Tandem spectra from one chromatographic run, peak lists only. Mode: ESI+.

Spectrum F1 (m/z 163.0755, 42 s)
    163.0774 1000
    145.0196 113
    144.9550 43
    143.9594 49
    140.1104 35
    137.0131 50
    136.9518 43
    130.9524 76
    129.0612 78
    128.9373 67
    122.0750 53
    120.0836 49
    119.0421 27
    107.0553 72
    106.0285 53
    105.0340 684
    103.9677 53
    103.0263 61
    95.0600 64
    85.9342 38
    84.9598 432
    78.0427 73
    77.0377 49

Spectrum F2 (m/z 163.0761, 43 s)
    163.0759 1000
    158.0061 50
    156.0390 43
    150.9684 36
    150.0333 40
    145.0267 117
    144.9591 39
    143.9632 48
    136.9926 40
    136.9425 49
    134.0267 39
    131.0040 48
    129.9909 44
    129.0625 62
    125.0040 83
    121.0219 44
    120.9768 38
    120.0807 79
    119.0166 63
    114.9462 98
    106.9606 33
    105.0692 33
    105.0331 758
    100.9644 36
    90.0565 46
    86.0508 36
    85.9620 38
    84.9593 459

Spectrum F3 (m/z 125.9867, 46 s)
    124.0052 101
    115.0290 90
    112.1514 90
    109.0477 57
    109.0277 72
    107.0740 34
    102.9726 98
    99.0052 77
    98.9611 72
    98.0607 126
    95.0462 90
    90.9461 90
    84.9609 1000
    84.0483 134
    82.0663 101
    81.0329 90
    80.9928 70

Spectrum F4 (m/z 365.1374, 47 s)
    365.1361 1000
    353.7617 45
    339.2080 41
    330.1867 60
    329.1745 187
    311.1650 148
    247.0380 44
    243.1018 71
    234.1034 45
    233.0866 116
    230.9888 53
    230.1323 43
    200.0244 43
    199.0837 40
    192.9122 49
    182.1225 39
    168.1081 41
    166.1083 60
    152.0007 47
    145.9673 40
    141.1046 64
    136.9311 40
    136.0760 39
    131.0018 43
    108.0465 47
    96.9961 39
    86.0954 108
    84.0466 49

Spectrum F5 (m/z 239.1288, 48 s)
    223.1677 165
    196.9729 147
    193.0957 179
    179.0032 174
    178.0910 147
    177.0124 138
    170.9993 165
    166.1025 202
    164.0780 165
    163.0719 881
    162.9642 280
    159.9732 289
    149.0108 151
    144.0297 216
    142.9763 128
    142.1089 161
    137.0805 183
    136.0764 1000
    135.0392 225
    121.0819 174
    118.9421 183
    114.9993 156
    106.0372 174
    105.0333 895
    99.0436 128
    97.0682 128
    91.0531 147
    84.0793 183

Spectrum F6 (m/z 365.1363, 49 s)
    365.1376 1000
    327.1711 83
    311.1641 113
    305.0584 67
    297.0714 107
    293.0561 62
    263.9342 77
    258.1859 71
    237.1104 71
    233.0771 73
    230.9686 71
    230.1445 91
    216.0901 69
    204.0447 75
    203.1362 83
    200.1272 65
    198.0128 65
    187.0294 67
    173.1295 75
    173.0141 62
    153.0627 83
    152.0600 69
    140.0017 62
    139.0758 77
    139.0243 62
    136.0761 69
    131.0027 79
    126.0912 81

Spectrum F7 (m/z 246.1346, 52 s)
    246.1366 883
    218.1378 164
    212.1036 170
    207.0202 196
    206.9830 126
    201.1348 269
    200.1285 1000
    193.0033 126
    191.0224 313
    190.8342 126
    190.0744 129
    176.1237 132
    174.9911 149
    173.0124 208
    156.9811 126
    155.0006 120
    151.1141 184
    142.1224 167
    128.1092 129
    128.0233 132
    111.0135 137
    110.9857 132
    110.0703 120
    109.0631 132
    107.0523 140
    89.0171 161
    88.0381 140
    84.9576 172

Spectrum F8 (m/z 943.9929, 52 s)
    943.9832 1000
    921.9862 75
    818.9638 63
    799.5166 75
    777.8212 44
    761.0302 51
    722.7990 53
    722.3939 73
    720.9146 85
    710.0428 75
    703.4666 73
    701.7387 34
    631.1553 56
    630.5493 119
    612.3508 92
    566.7539 73
    555.9269 107
    533.1069 70
    514.9644 46
    493.9934 48
    486.6976 41
    458.9419 61
    454.9059 53
    419.9174 116
    334.1165 58
    261.8918 92
    252.9066 65
    175.0346 51

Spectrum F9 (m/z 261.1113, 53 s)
    261.1133 731
    246.1337 1000
    237.0261 98
    228.1237 198
    207.9959 103
    204.0003 101
    200.1293 416
    182.1145 120
    174.9920 236
    173.1357 95
    157.9711 90
    156.1086 136
    154.9669 92
    149.0123 141
    148.0606 204
    140.1073 117
    139.0788 128
    132.1017 144
    131.0521 125
    127.1075 95
    119.0358 125
    115.0527 95
    110.0714 90
    99.8939 90
    98.0993 125
    87.0314 163
    86.0994 250
    81.0262 95

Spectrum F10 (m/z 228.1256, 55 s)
    215.0255 56
    209.1547 47
    205.0399 47
    190.9625 56
    184.0519 53
    181.0034 64
    177.0560 50
    169.0861 59
    167.0726 47
    166.0971 44
    162.9685 47
    150.0651 148
    149.0603 1000
    148.9709 50
    143.9985 67
    139.0084 60
    136.9370 52
    127.1147 93
    125.0798 53
    123.0809 53
    123.0435 152
    109.0291 52
    106.0382 152
    105.0341 582
    104.9983 66
    102.0133 60
    96.0550 46
    95.0485 67

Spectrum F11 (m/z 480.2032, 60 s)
    167.0903 104
    166.0872 1000
    149.0615 66
    121.0861 81
    120.0808 685

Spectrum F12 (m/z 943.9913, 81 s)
    943.9909 1000
    933.2167 36
    782.3117 89
    777.0256 67
    747.3093 53
    738.9702 40
    729.4758 47
    711.1332 51
    682.9008 67
    637.0779 36
    594.3638 58
    592.0073 42
    579.1085 38
    575.5141 96
    573.9568 80
    570.5955 62
    559.9822 45
    540.0282 38
    528.4647 58
    490.8010 49
    437.1358 130
    423.8399 65
    413.7851 63
    356.9701 43
    236.9557 89
    199.8941 62
    181.0171 82
    175.1331 71

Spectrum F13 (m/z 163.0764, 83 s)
    163.0766 1000
    147.0701 67
    145.0175 155
    142.0350 53
    140.9670 29
    137.0584 44
    133.0199 49
    132.9608 29
    128.8855 61
    127.9760 67
    126.9871 47
    126.9664 24
    125.0278 52
    124.0351 59
    120.0821 74
    118.9434 29
    112.0172 36
    107.0466 46
    106.0352 106
    105.0342 575
    102.9668 109
    101.0598 74
    96.8848 50
    86.9552 64
    84.9589 483
    77.0407 38

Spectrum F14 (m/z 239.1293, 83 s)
    230.9961 26
    219.9100 52
    203.9816 71
    203.1849 78
    201.0108 109
    200.0911 88
    198.9684 90
    193.9523 109
    185.0112 102
    182.9481 81
    181.0352 48
    166.9784 81
    164.0802 62
    163.0756 1000
    158.9833 78
    152.0066 67
    145.0364 126
    137.0212 59
    131.0018 161
    123.0469 83
    120.0814 112
    116.9610 40
    105.0319 549
    92.9515 71
    88.9514 59
    84.0788 50

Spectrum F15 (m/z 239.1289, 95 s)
    223.0507 115
    213.0048 65
    211.0727 83
    203.1132 112
    202.0491 133
    197.1325 136
    192.0198 94
    180.0043 94
    171.0057 74
    165.9854 100
    164.0805 97
    163.0750 428
    156.0441 115
    149.0210 68
    146.0773 112
    138.0581 86
    130.9985 86
    123.1030 83
    118.9990 68
    117.0946 97
    111.0436 86
    105.0335 1000
    99.0430 80
    95.0480 94
    91.0730 68
    91.0538 91
    84.0790 127
    77.0366 100

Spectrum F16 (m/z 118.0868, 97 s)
    118.0877 1000
    84.9569 83

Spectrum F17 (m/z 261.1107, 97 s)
    261.1112 1000
    243.1290 143
    242.1453 247
    238.8834 96
    237.0063 143
    219.0788 96
    217.0578 85
    214.1435 379
    197.1303 257
    192.0117 117
    191.0007 164
    183.1387 111
    148.0585 101
    145.0730 294
    142.1243 149
    142.0169 85
    141.9547 85
    140.9586 114
    132.1039 183
    128.1076 114
    114.0361 98
    112.0744 109
    111.0804 130
    103.9709 88
    99.0466 85
    86.0961 443
    85.0465 109
    84.0422 249

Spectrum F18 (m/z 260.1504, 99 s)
    260.1525 517
    243.1325 598
    242.1361 328
    233.0675 320
    223.0490 295
    221.0335 205
    214.1516 172
    198.1396 242
    197.1292 369
    172.9889 164
    168.1369 275
    162.9892 197
    162.9636 205
    155.9683 156
    147.0657 271
    144.9647 160
    141.9568 242
    132.1020 1000
    130.0868 168
    113.0378 176
    105.0378 209
    102.0538 545
    100.1148 213
    97.0450 221
    86.0959 381
    85.0848 152
    84.9610 316
    84.0437 229

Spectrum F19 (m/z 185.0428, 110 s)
    180.9768 69
    177.0176 49
    175.0294 91
    168.1256 32
    166.1315 69
    163.0275 165
    161.9689 123
    155.1071 113
    143.9989 98
    142.0440 84
    141.0050 81
    132.9818 59
    125.9839 66
    118.9695 52
    117.9798 44
    116.9726 74
    114.9597 79
    84.9602 1000

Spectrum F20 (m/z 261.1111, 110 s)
    261.1126 1000
    243.1400 187
    242.1380 408
    230.1230 101
    229.0479 163
    215.1550 166
    215.0341 144
    214.1449 436
    207.0249 114
    198.1366 123
    197.1296 239
    197.0252 92
    190.9642 89
    183.0222 141
    162.9684 114
    161.0133 110
    160.9893 95
    159.9656 83
    155.9711 123
    144.9958 135
    143.1235 294
    139.0740 89
    137.0930 95
    136.0754 92
    132.1042 98
    104.1073 86
    87.0299 104
    84.0387 95

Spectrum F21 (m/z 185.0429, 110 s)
    183.0626 90
    166.0933 114
    163.9422 93
    162.0069 85
    161.9673 183
    161.0105 104
    157.1400 80
    156.9580 88
    153.0602 85
    143.9585 154
    143.0038 106
    142.0862 98
    141.0227 133
    138.9643 93
    125.9852 168
    125.0981 101
    125.0454 146
    114.9715 98
    113.9637 77
    110.0298 114
    110.0130 189
    106.0446 98
    102.9655 114
    98.9701 223
    97.9693 130
    88.9512 90
    86.0966 186
    84.9592 1000

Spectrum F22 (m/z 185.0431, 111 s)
    185.0419 98
    181.0421 124
    179.0228 61
    169.0512 70
    168.9415 56
    167.0567 74
    166.9892 67
    163.0315 54
    162.0080 124
    161.9923 72
    161.9674 63
    160.9712 122
    149.0959 52
    145.0181 72
    144.9938 63
    143.9943 69
    143.9542 85
    135.0436 104
    131.9729 117
    125.9845 69
    117.9798 56
    113.9632 98
    105.0332 52
    99.9678 137
    98.9722 120
    91.9029 65
    84.9600 1000
    77.0397 74

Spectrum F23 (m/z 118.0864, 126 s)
    118.0847 1000
    99.0424 136

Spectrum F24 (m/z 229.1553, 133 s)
    229.1564 284
    215.0296 93
    213.1161 54
    211.1001 69
    200.1067 48
    182.9930 55
    181.9452 66
    167.9989 52
    165.1289 52
    154.9904 71
    151.0295 63
    150.0645 109
    149.0600 1000
    148.8528 47
    145.9552 47
    144.9981 47
    144.9620 48
    144.0017 73
    141.9599 63
    119.0095 70
    105.0331 637
    102.9677 47
    100.9699 45
    100.0774 67
    98.0711 51
    95.0553 80
    93.0014 45
    84.9577 73

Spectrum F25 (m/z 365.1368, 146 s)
    365.1377 1000
    321.8334 44
    316.1373 64
    311.1627 183
    281.1552 114
    266.0168 40
    251.0980 41
    243.0968 47
    241.0760 40
    240.1231 53
    235.1061 43
    233.0786 86
    229.0685 49
    221.0863 50
    221.0492 44
    219.0552 40
    206.0962 47
    188.0807 44
    157.0837 87
    157.0619 78
    152.0764 40
    138.0890 42
    131.0057 39
    126.0935 47
    124.0717 39
    122.0597 61
    120.0780 41
    84.0809 116

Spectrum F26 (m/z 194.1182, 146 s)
    183.0078 181
    177.0071 118
    174.9921 176
    172.9953 86
    170.0132 163
    166.0645 235
    164.9897 81
    160.0932 190
    151.0948 91
    149.1380 95
    149.0366 140
    148.0022 113
    147.0620 122
    144.0792 118
    139.0378 131
    135.0428 1000
    128.0681 109
    121.0593 195
    118.9415 149
    110.0688 154
    107.0488 145
    105.0350 86
    101.0580 154
    96.0492 204
    95.0488 154
    91.0530 122
    84.9598 226
    84.0787 149

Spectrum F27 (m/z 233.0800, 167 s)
    233.0780 1000
    229.0893 93
    223.0270 91
    218.1665 80
    216.1177 78
    214.1483 204
    211.1071 93
    203.0915 100
    203.0810 93
    195.0802 80
    189.0536 75
    187.1443 98
    178.0748 95
    178.0142 73
    176.0891 104
    170.0310 93
    156.0793 135
    138.0943 78
    128.0630 86
    120.0821 195
    112.0810 78
    111.0814 91
    109.0643 84
    107.0888 75
    105.0420 131
    100.0180 98
    96.0781 124
    85.0665 144

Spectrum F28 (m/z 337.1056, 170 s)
    337.1057 857
    335.2013 57
    315.6863 20
    218.0674 21
    205.0948 26
    189.1246 49
    185.0714 20
    177.1005 29
    171.1169 37
    143.1261 60
    142.1232 1000
    136.0622 21
    132.1051 26
    124.1120 34
    120.0802 169
    116.9068 22
    100.0748 24
    93.0696 21
    86.0961 38
    86.0587 68

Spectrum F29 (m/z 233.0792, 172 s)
    233.0801 1000
    224.9251 29
    222.0893 48
    220.1362 50
    219.0319 54
    215.1351 58
    214.1044 65
    209.0688 73
    206.9949 58
    199.1314 48
    197.0495 81
    190.1571 75
    187.0075 63
    186.1313 52
    184.0748 88
    180.0584 52
    179.0019 56
    174.9986 90
    167.0740 75
    155.1060 79
    143.9963 163
    142.9794 67
    131.9760 54
    105.0341 67
    98.0961 96
    97.0331 102
    94.0646 71
    84.9590 79

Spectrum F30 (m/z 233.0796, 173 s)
    233.0811 1000
    218.1328 61
    217.1176 58
    217.0177 64
    214.1483 56
    212.2350 59
    211.0257 63
    209.2063 88
    190.0184 154
    187.0877 56
    186.0910 58
    179.1099 56
    169.1233 56
    160.9946 61
    159.0365 81
    148.0524 122
    147.0081 64
    146.1004 93
    141.0320 92
    131.0507 64
    130.0671 56
    116.9672 61
    115.0566 73
    111.0813 85
    105.0337 63
    98.1081 64
    87.0992 56
    85.0284 66

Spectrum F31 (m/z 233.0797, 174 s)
    233.0819 1000
    227.9091 97
    218.1261 85
    214.1567 109
    209.0663 88
    205.0280 90
    201.0956 116
    199.0630 83
    191.1478 140
    177.9797 78
    175.1198 78
    173.1260 95
    173.0567 142
    157.0835 97
    157.0638 85
    156.0603 83
    153.0220 78
    148.0513 62
    143.9948 73
    136.0494 62
    134.1154 104
    130.0644 85
    129.0968 118
    127.1133 69
    105.0729 92
    105.0320 149
    93.0709 83
    91.0571 102

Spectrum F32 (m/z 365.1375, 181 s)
    365.1401 1000
    363.2313 90
    363.1892 118
    350.2072 44
    347.1761 45
    337.2196 49
    331.1434 51
    295.1323 49
    252.1146 45
    221.1184 63
    210.1047 44
    205.0668 64
    203.1037 53
    194.1194 48
    190.1275 44
    164.0814 114
    163.0750 163
    153.0417 80
    151.0780 74
    137.0592 523
    133.0642 90
    122.0375 97
    120.0787 45
    115.0542 41
    112.0348 53
    109.0638 51
    108.0210 46
    105.0414 67

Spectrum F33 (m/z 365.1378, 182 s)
    365.1383 1000
    313.1697 49
    292.1579 50
    285.1235 43
    271.0913 44
    244.1163 43
    243.1028 52
    219.0923 58
    213.0577 46
    205.1131 44
    200.0159 44
    195.1289 49
    191.0559 45
    177.1216 43
    173.0676 49
    163.0746 87
    151.0675 45
    144.0821 74
    143.0872 130
    138.0657 45
    137.0906 42
    137.0613 86
    135.0829 74
    128.0542 43
    123.1186 44
    120.9619 42
    120.0821 45
    111.0855 55

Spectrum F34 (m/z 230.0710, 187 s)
    230.0708 482
    227.0639 21
    225.0648 30
    215.0233 258
    209.0800 22
    207.0550 158
    207.0252 26
    198.0134 34
    197.0140 213
    188.0533 22
    181.0375 69
    178.9972 93
    178.0179 23
    165.9985 29
    163.0286 52
    160.9908 217
    150.0625 360
    149.0591 253
    145.0184 59
    135.1198 23
    119.0048 46
    116.9998 38
    106.0367 135
    105.0340 1000
    100.9892 30
    95.0504 37
    77.0389 98

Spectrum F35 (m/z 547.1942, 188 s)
    544.1960 30
    531.3267 30
    511.3269 36
    510.3472 26
    498.4881 65
    339.1008 47
    338.1057 171
    337.2518 37
    337.1061 1000
    335.0717 34
    334.0654 51
    333.0726 63
    267.0931 36
    254.2053 26
    233.0787 158
    227.1783 30
    224.1490 28
    192.1174 46
    179.0020 47
    161.1382 34
    156.0762 165
    153.0701 27
    122.1066 25
    119.0844 38
    116.0735 28
    110.0714 134
    85.0653 27
    84.0799 37

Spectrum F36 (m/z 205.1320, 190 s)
    205.1334 1000
    196.1345 32
    194.9964 36
    190.1596 27
    187.0996 34
    187.0279 23
    181.1299 31
    179.1276 55
    178.1233 203
    171.1010 29
    163.1254 81
    159.0652 36
    158.0780 29
    156.0614 32
    151.1149 42
    149.0967 33
    148.1107 29
    147.1206 26
    146.1078 31
    145.1075 29
    145.0176 26
    123.0799 25
    117.0690 34
    116.9674 28
    115.9958 31
    106.0365 29
    105.0347 35
    81.0712 58

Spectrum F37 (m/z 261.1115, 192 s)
    261.1111 1000
    259.2011 79
    243.0574 63
    220.1231 57
    219.1777 76
    216.1782 55
    214.0617 74
    211.0875 57
    209.1500 55
    209.1091 117
    205.0089 60
    159.0794 62
    153.0645 74
    149.1348 53
    149.0586 118
    147.0528 57
    135.0873 60
    131.0462 70
    127.1168 60
    119.0861 53
    116.0700 63
    111.1174 110
    110.0857 55
    105.0706 62
    105.0247 58
    100.0496 58
    99.0781 86
    84.0801 76

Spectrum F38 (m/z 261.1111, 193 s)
    261.1106 1000
    252.1764 111
    243.0116 153
    229.0329 96
    215.1827 99
    207.0161 108
    201.0823 92
    197.0788 102
    197.0574 178
    197.0121 124
    191.0578 105
    187.0837 108
    187.0653 111
    185.9075 108
    178.0556 124
    157.0146 102
    134.0502 118
    131.0060 118
    125.0613 96
    119.0864 92
    111.0420 105
    109.1005 258
    105.0341 108
    104.0610 131
    99.0830 169
    96.0909 99
    93.0671 115
    82.0645 115

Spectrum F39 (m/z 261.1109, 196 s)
    261.1089 1000
    259.1354 59
    258.1178 53
    248.2171 68
    245.1954 62
    243.0544 46
    231.1094 82
    228.1087 53
    224.0641 56
    223.0519 47
    217.1653 40
    213.1159 40
    193.9783 49
    187.9781 40
    187.0325 40
    186.0732 43
    184.9880 49
    174.0890 52
    161.0972 42
    156.1063 66
    153.0880 69
    149.0044 59
    141.0565 62
    136.0488 69
    127.1152 57
    109.0978 42
    109.0687 43
    97.0684 46

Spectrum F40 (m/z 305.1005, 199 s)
    305.1010 1000
    303.1118 241
    283.0400 96
    281.0533 101
    267.1184 135
    251.0795 135
    247.0915 188
    246.1358 130
    244.1664 101
    207.9704 98
    193.0516 98
    179.0013 127
    175.0261 98
    167.1052 96
    166.9541 141
    165.0276 119
    163.0737 141
    163.0430 109
    137.0975 135
    137.0625 122
    137.0101 109
    121.0147 149
    112.9894 109
    111.0133 96
    91.0574 117
    89.0179 127
    87.0415 111
    85.0283 114

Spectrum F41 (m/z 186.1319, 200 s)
    181.1278 344
    164.1211 237
    164.0647 156
    163.1896 141
    163.1177 1000
    159.0661 178
    157.0499 96
    146.9628 111
    145.9576 115
    145.1061 367
    145.0189 115
    144.0797 119
    132.1023 133
    128.9889 122
    128.0538 133
    117.9787 215
    109.0837 144
    107.0874 93
    107.0517 126
    105.0337 104
    101.0429 163
    97.0229 137
    95.0497 111
    84.9603 104
    81.0690 119
    79.0211 156
    77.0044 193
    75.0187 119

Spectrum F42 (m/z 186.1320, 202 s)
    181.1290 331
    169.0993 107
    165.1178 127
    164.1214 127
    163.9641 114
    163.1156 1000
    150.0638 149
    149.1287 114
    146.9957 123
    145.0954 172
    143.0905 182
    139.9798 104
    137.0576 188
    131.0062 117
    127.0940 257
    126.0587 114
    120.9916 107
    117.9791 136
    116.9719 101
    115.0317 114
    111.0836 130
    107.0531 166
    105.0218 101
    100.0623 120
    99.0616 110
    86.9764 117
    84.9598 201
    82.0731 146

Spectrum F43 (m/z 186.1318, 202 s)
    186.1282 106
    183.0161 88
    181.1271 116
    173.0108 52
    167.0927 48
    164.1219 142
    163.1158 1000
    160.0815 63
    159.9947 52
    159.9727 50
    157.9857 56
    153.0921 47
    145.1030 171
    143.9971 96
    139.1128 85
    139.0538 84
    137.9697 48
    131.9787 65
    127.0948 281
    125.0638 47
    107.0511 169
    105.0329 53
    99.0803 52
    98.9730 52
    96.0853 47
    93.0699 48
    79.0164 87
    75.0259 207

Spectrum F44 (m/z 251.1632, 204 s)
    251.1638 1000
    239.0365 59
    233.1544 79
    227.0588 57
    216.1185 55
    202.9950 62
    199.0706 62
    192.1093 79
    188.0209 64
    183.1067 88
    179.0029 88
    173.1299 79
    167.9884 64
    155.9927 71
    155.0218 64
    153.0756 79
    141.0965 52
    137.0564 69
    133.1079 83
    127.1130 83
    124.0861 65
    124.0023 60
    122.0605 79
    114.1311 69
    110.0746 57
    106.0383 71
    99.0448 65
    89.0591 67

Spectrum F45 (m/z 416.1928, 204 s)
    399.1947 66
    385.1971 49
    329.1661 71
    323.0928 55
    297.0467 47
    293.1023 113
    288.1323 46
    276.1789 53
    273.1502 84
    273.0289 46
    263.1017 47
    233.1061 117
    227.0950 49
    216.1080 48
    213.1123 81
    205.0806 49
    202.0959 61
    162.1055 46
    157.1032 54
    150.0681 75
    149.0600 1000
    149.0016 46
    143.0705 55
    137.0955 89
    105.0327 79
    99.0468 49
    89.0598 129
    86.0936 50

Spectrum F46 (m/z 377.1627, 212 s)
    313.0946 23
    295.0889 57
    277.0715 40
    259.1046 49
    258.1024 1000
    215.0234 85
    209.0676 31
    206.0900 85
    197.0831 98
    197.0128 142
    191.0596 24
    179.0031 129
    160.9914 139
    105.0337 61

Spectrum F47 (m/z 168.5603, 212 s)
    167.0242 23
    166.0569 95
    160.9830 29
    157.0498 88
    155.0411 29
    150.0961 25
    147.0298 65
    133.0164 23
    131.0033 97
    127.0744 32
    124.0913 30
    115.0060 34
    114.0426 39
    112.9913 280
    112.9706 30
    111.0436 32
    106.0372 55
    105.0338 1000
    105.0136 34
    101.9658 27
    98.9764 47
    96.9980 77
    95.0874 34
    95.0252 46
    93.0714 34
    91.0553 39
    83.0820 39
    77.0375 122

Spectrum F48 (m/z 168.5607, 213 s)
    166.0588 146
    161.9818 32
    157.0502 221
    155.0409 35
    152.9884 44
    151.1160 39
    149.1010 50
    135.0664 46
    133.0148 61
    131.0032 39
    130.9816 21
    126.0484 49
    121.1026 40
    119.0370 50
    115.0074 70
    114.9805 45
    112.9918 312
    111.9818 34
    110.9656 53
    110.0704 49
    105.0341 1000
    96.9975 74
    95.0462 43
    84.9603 30
    77.0361 84

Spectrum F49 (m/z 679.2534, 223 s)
    676.3611 52
    637.5444 41
    632.1942 42
    561.5142 47
    519.0141 49
    451.2418 50
    417.1901 42
    407.1976 53
    369.1956 53
    366.1391 135
    365.1359 1000
    351.2123 82
    345.0009 45
    337.1046 261
    291.0367 41
    290.1837 56
    282.1081 46
    258.9911 43
    213.0234 51
    187.0817 47
    181.0538 51
    179.0016 59
    175.9383 52
    165.0890 50
    129.0976 56
    113.0627 42
    97.9766 44
    95.0888 53

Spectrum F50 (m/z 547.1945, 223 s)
    545.3624 70
    489.2121 37
    469.1230 38
    459.1129 46
    439.0717 40
    435.0145 37
    411.2560 40
    399.1398 41
    371.2134 41
    363.1840 51
    338.1080 154
    337.1054 1000
    310.0519 39
    279.9814 41
    267.0999 36
    260.0114 36
    244.0243 37
    234.0833 61
    233.0791 264
    233.0347 36
    223.1779 37
    215.0196 101
    180.1005 43
    179.0135 51
    151.9785 38
    149.0983 54
    149.0138 42
    115.9600 56

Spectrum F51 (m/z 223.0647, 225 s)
    223.0656 842
    213.9757 182
    210.0131 134
    209.1213 201
    209.0123 799
    208.0317 234
    207.0360 1000
    206.0872 158
    203.9238 182
    197.0121 196
    195.0427 187
    191.0040 392
    185.1021 263
    167.0862 220
    163.0299 153
    162.9679 172
    154.0092 158
    151.0155 153
    149.0207 187
    146.0289 201
    137.0950 167
    129.9778 148
    119.0669 158
    118.9986 163
    105.0718 139
    105.0347 450
    90.9296 139
    85.0659 206

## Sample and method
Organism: Homo sapiens
Mass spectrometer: maXis
Run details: treatment: antibiotic use within <1 week; clinical group: vaginal birth; extract: 90% EtOH; material: stool
Data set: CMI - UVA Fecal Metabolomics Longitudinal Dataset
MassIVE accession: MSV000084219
